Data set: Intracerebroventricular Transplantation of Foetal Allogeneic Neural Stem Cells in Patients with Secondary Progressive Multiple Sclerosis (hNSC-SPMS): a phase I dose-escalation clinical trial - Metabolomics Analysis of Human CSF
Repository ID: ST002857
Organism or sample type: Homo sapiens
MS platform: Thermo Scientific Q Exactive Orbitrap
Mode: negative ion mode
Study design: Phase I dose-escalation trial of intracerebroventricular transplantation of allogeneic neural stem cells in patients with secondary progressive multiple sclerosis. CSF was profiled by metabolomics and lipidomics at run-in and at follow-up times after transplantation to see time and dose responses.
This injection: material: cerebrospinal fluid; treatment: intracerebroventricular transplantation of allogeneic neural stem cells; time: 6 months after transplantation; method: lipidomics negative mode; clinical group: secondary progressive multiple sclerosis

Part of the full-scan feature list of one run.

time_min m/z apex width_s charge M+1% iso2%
0.06 216.0888 7.4e3 2 - - -
0.07 201.8796 8.3e3 4 - - -
0.07 159.1018 7.8e3 6 - - -
0.08 282.1464 1.0e4 5 - - -
0.08 303.1466 8.1e3 3 - - -
0.08 222.9766 7.8e3 4 - - -
0.08 244.1093 7.7e3 3 - - -
0.08 242.0561 8.5e3 5 - - -
0.08 218.1045 8.3e3 7 - - -
0.08 187.1334 7.8e3 2 - - -
0.08 272.1410 6.7e3 2 - - -
0.09 239.2016 7.9e3 3 - - -
0.09 201.1131 7.1e3 5 - - -
0.10 190.0617 9.3e3 4 - - -
0.10 170.0717 8.6e3 5 - - -
0.10 145.0861 8.4e3 3 - - -
0.10 241.8702 9.0e3 5 - - -
0.10 189.1240 9.0e3 3 - - -
0.10 201.1241 8.5e3 4 - - -
0.10 250.8673 8.3e3 5 - - -
0.10 150.0744 7.5e3 5 - - -
0.11 146.0350 9.5e3 4 - - -
0.11 133.0509 8.0e3 4 - - -
0.12 207.0772 9.9e3 6 - - -
0.12 150.0119 8.7e3 3 - - -
0.12 182.1181 8.5e3 3 - - -
0.12 372.0664 7.7e3 2 - - -
0.12 671.1002 9.6e3 2 - - -
0.12 179.1183 8.0e3 4 - - -
0.12 208.0977 7.8e3 3 - - -
0.12 164.0458 7.4e3 5 - - -
0.13 246.8239 8.3e3 2 - - -
0.14 265.1674 9.3e3 3 - - -
0.14 320.1984 9.3e3 3 - - -
0.14 142.0401 9.1e3 7 - - -
0.14 251.1152 8.8e3 3 - - -
0.19 286.7724 1.1e5 5 - - -
0.21 692.6829 1.2e5 6 - - -
0.21 292.9428 9.0e4 4 - - -
0.21 572.1132 8.3e4 7 - - -
